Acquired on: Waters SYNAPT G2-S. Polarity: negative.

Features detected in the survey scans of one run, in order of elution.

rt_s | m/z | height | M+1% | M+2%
781 | 394.026 | 1.7e2 | - | -
786 | 379.039 | 2.1e2 | - | -
786 | 186.043 | 2.0e2 | - | -
786 | 252.988 | 1.8e2 | - | -
786 | 236.990 | 1.7e2 | - | -
786 | 176.894 | 1.6e2 | - | -
786 | 293.100 | 1.6e2 | - | -
789 | 267.045 | 3.0e2 | - | -
789 | 209.005 | 2.2e2 | - | -
789 | 196.948 | 1.9e2 | - | -
789 | 413.038 | 1.9e2 | - | -
789 | 178.910 | 1.8e2 | - | -
792 | 274.986 | 2.8e2 | - | -
792 | 244.992 | 1.8e2 | - | -
795 | 843.339 | 3.9e2 | - | -
795 | 424.017 | 2.3e2 | - | -
798 | 497.145 | 2.2e2 | - | -
798 | 327.134 | 1.6e2 | - | -
801 | 145.875 | 2.1e2 | - | -
801 | 296.908 | 2.0e2 | - | -
804 | 343.082 | 3.9e2 | - | -
804 | 460.984 | 3.1e2 | - | -
807 | 492.164 | 5.2e2 | - | -
807 | 363.083 | 3.3e2 | - | -
807 | 328.060 | 2.9e2 | - | -
807 | 167.044 | 2.2e2 | - | -
807 | 243.104 | 2.2e2 | - | -
810 | 421.067 | 5.7e2 | - | -
810 | 425.097 | 4.4e2 | - | -
810 | 256.140 | 3.6e2 | - | -
810 | 310.811 | 3.1e2 | - | -
815 | 313.120 | 5.8e2 | - | -
815 | 463.134 | 5.2e2 | - | -
815 | 206.990 | 5.2e2 | - | -
815 | 219.092 | 4.5e2 | - | -
815 | 383.172 | 4.4e2 | - | -
815 | 395.111 | 4.4e2 | - | -
815 | 611.085 | 4.2e2 | - | -
815 | 706.323 | 4.0e2 | - | -
815 | 726.114 | 3.7e2 | - | -
815 | 441.086 | 3.0e2 | - | -
815 | 441.134 | 3.0e2 | - | -
818 | 397.076 | 5.5e2 | - | -
818 | 708.347 | 5.3e2 | - | -
818 | 768.308 | 4.9e2 | - | -
818 | 351.087 | 4.5e2 | - | -
818 | 263.066 | 4.4e2 | - | -
818 | 798.300 | 3.9e2 | - | -
818 | 257.115 | 3.7e2 | - | -
818 | 509.265 | 3.6e2 | - | -
818 | 712.340 | 3.5e2 | - | -
818 | 287.114 | 3.4e2 | - | -
818 | 219.020 | 3.3e2 | - | -
818 | 473.128 | 3.2e2 | - | -
818 | 274.876 | 3.1e2 | - | -
818 | 250.050 | 3.0e2 | - | -
818 | 400.971 | 2.8e2 | - | -
818 | 248.939 | 2.8e2 | - | -
818 | 355.187 | 2.8e2 | - | -
821 | 821.320 | 5.7e2 | - | -
821 | 344.006 | 5.1e2 | - | -
821 | 599.293 | 4.7e2 | - | -
821 | 313.083 | 4.6e2 | - | -
821 | 726.206 | 4.5e2 | - | -
821 | 377.130 | 4.5e2 | - | -
821 | 959.323 | 4.4e2 | - | -
821 | 544.108 | 4.4e2 | - | -
821 | 669.205 | 4.3e2 | - | -
821 | 270.106 | 4.3e2 | - | -
821 | 253.049 | 4.2e2 | - | -
821 | 654.332 | 4.1e2 | - | -
821 | 487.119 | 4.1e2 | - | -
821 | 263.031 | 4.0e2 | - | -
821 | 517.164 | 4.0e2 | - | -
821 | 315.134 | 3.8e2 | - | -
821 | 285.135 | 3.8e2 | - | -
821 | 631.255 | 3.5e2 | - | -
821 | 295.043 | 3.4e2 | - | -
821 | 290.970 | 3.3e2 | - | -
821 | 787.312 | 3.2e2 | - | -
821 | 335.062 | 3.1e2 | - | -
821 | 817.200 | 3.1e2 | - | -
821 | 413.080 | 3.1e2 | - | -
821 | 660.151 | 3.0e2 | - | -
821 | 750.306 | 2.7e2 | - | -
824 | 782.317 | 5.9e2 | 72 | -
824 | 249.022 | 5.8e2 | - | -
824 | 381.229 | 5.8e2 | - | -
824 | 730.164 | 5.7e2 | 67 | -
824 | 395.239 | 5.7e2 | - | -
824 | 315.062 | 5.6e2 | - | -
824 | 598.280 | 5.3e2 | - | -
824 | 237.021 | 5.0e2 | - | -
824 | 313.051 | 5.0e2 | - | -
824 | 367.218 | 4.9e2 | - | -
824 | 395.167 | 4.9e2 | - | -
824 | 327.131 | 4.8e2 | - | -
824 | 367.147 | 4.8e2 | - | -
824 | 382.033 | 4.7e2 | - | -
824 | 423.261 | 4.7e2 | - | -
824 | 613.164 | 4.5e2 | - | -
824 | 725.374 | 4.5e2 | - | -
824 | 349.072 | 4.4e2 | - | -
824 | 529.226 | 4.4e2 | - | -
824 | 652.342 | 4.3e2 | - | -
824 | 365.016 | 4.2e2 | - | -
824 | 705.307 | 4.2e2 | - | -
824 | 409.155 | 4.2e2 | - | -
824 | 371.103 | 4.2e2 | - | -
824 | 612.162 | 4.2e2 | - | -
824 | 792.194 | 3.9e2 | - | -
824 | 395.095 | 3.8e2 | - | -
824 | 623.336 | 3.8e2 | - | -
824 | 569.121 | 3.8e2 | - | -
824 | 777.242 | 3.7e2 | - | -
824 | 688.338 | 3.7e2 | - | -
824 | 537.288 | 3.6e2 | - | -
824 | 721.289 | 3.6e2 | - | -
824 | 441.034 | 3.5e2 | - | -
824 | 945.314 | 3.5e2 | - | -
824 | 614.161 | 3.4e2 | - | -
824 | 735.298 | 3.3e2 | - | -
824 | 805.104 | 3.2e2 | - | -
824 | 197.080 | 3.2e2 | - | -
824 | 561.276 | 3.1e2 | - | -
824 | 201.954 | 3.1e2 | - | -
824 | 230.899 | 3.1e2 | - | -
824 | 481.150 | 3.0e2 | - | -
827 | 471.155 | 5.5e2 | - | -
827 | 681.360 | 5.4e2 | - | -
827 | 704.328 | 5.1e2 | - | -
827 | 397.218 | 4.9e2 | - | -
827 | 879.334 | 4.9e2 | - | -
827 | 611.080 | 4.8e2 | - | -
827 | 746.350 | 4.8e2 | - | -
827 | 517.194 | 4.7e2 | - | -
827 | 745.284 | 4.7e2 | - | -
827 | 749.253 | 4.6e2 | - | -
827 | 866.266 | 4.4e2 | - | -
827 | 912.260 | 4.4e2 | - | -
827 | 443.136 | 4.1e2 | - | -
827 | 552.293 | 4.0e2 | - | -
827 | 281.069 | 4.0e2 | - | -
827 | 337.110 | 3.9e2 | - | -
827 | 582.293 | 3.9e2 | - | -
827 | 503.150 | 3.8e2 | - | -
827 | 690.319 | 3.8e2 | - | -
827 | 236.819 | 3.8e2 | - | -
827 | 381.048 | 3.6e2 | - | -
827 | 734.317 | 3.6e2 | - | -
827 | 431.026 | 3.5e2 | - | -
827 | 719.296 | 3.4e2 | - | -
827 | 193.015 | 3.2e2 | - | -
827 | 641.134 | 3.1e2 | - | -
827 | 641.224 | 3.0e2 | - | -
827 | 570.129 | 2.6e2 | - | -
830 | 479.192 | 5.8e2 | - | -
830 | 489.140 | 5.6e2 | - | -
830 | 684.174 | 5.6e2 | - | -
830 | 439.213 | 5.4e2 | - | -
830 | 397.182 | 5.3e2 | - | -
830 | 453.224 | 5.3e2 | - | -
830 | 206.894 | 5.1e2 | - | -
830 | 173.018 | 5.0e2 | - | -
830 | 753.262 | 5.0e2 | - | -
830 | 817.331 | 5.0e2 | 78 | -
830 | 686.327 | 4.8e2 | - | -
830 | 230.011 | 4.7e2 | - | -
830 | 551.297 | 4.3e2 | - | -
830 | 639.240 | 4.2e2 | - | -
830 | 749.320 | 4.2e2 | - | -
830 | 179.004 | 4.2e2 | - | -
830 | 449.266 | 4.2e2 | - | -
830 | 220.063 | 4.0e2 | - | -
830 | 653.341 | 3.9e2 | - | -
830 | 683.344 | 3.8e2 | - | -
830 | 333.008 | 3.7e2 | - | -
830 | 772.371 | 3.6e2 | - | -
830 | 571.132 | 3.5e2 | - | -
830 | 218.900 | 3.3e2 | - | -
830 | 114.946 | 3.2e2 | - | -
833 | 680.362 | 5.6e2 | - | -
833 | 630.318 | 5.1e2 | - | -
833 | 340.979 | 4.7e2 | - | -
833 | 306.804 | 4.5e2 | - | -
833 | 759.294 | 4.5e2 | - | -
833 | 873.282 | 4.1e2 | - | -
833 | 201.037 | 3.7e2 | - | -
833 | 384.789 | 3.5e2 | - | -
833 | 672.318 | 3.4e2 | - | -
833 | 295.070 | 3.4e2 | - | -
833 | 645.287 | 3.2e2 | - | -
833 | 755.264 | 3.0e2 | - | -
833 | 732.336 | 2.9e2 | - | -
836 | 639.351 | 5.8e2 | - | -
836 | 527.114 | 5.3e2 | - | -
836 | 238.841 | 4.9e2 | - | -
836 | 920.365 | 4.7e2 | - | -
836 | 640.209 | 4.6e2 | - | -
836 | 292.836 | 4.5e2 | - | -
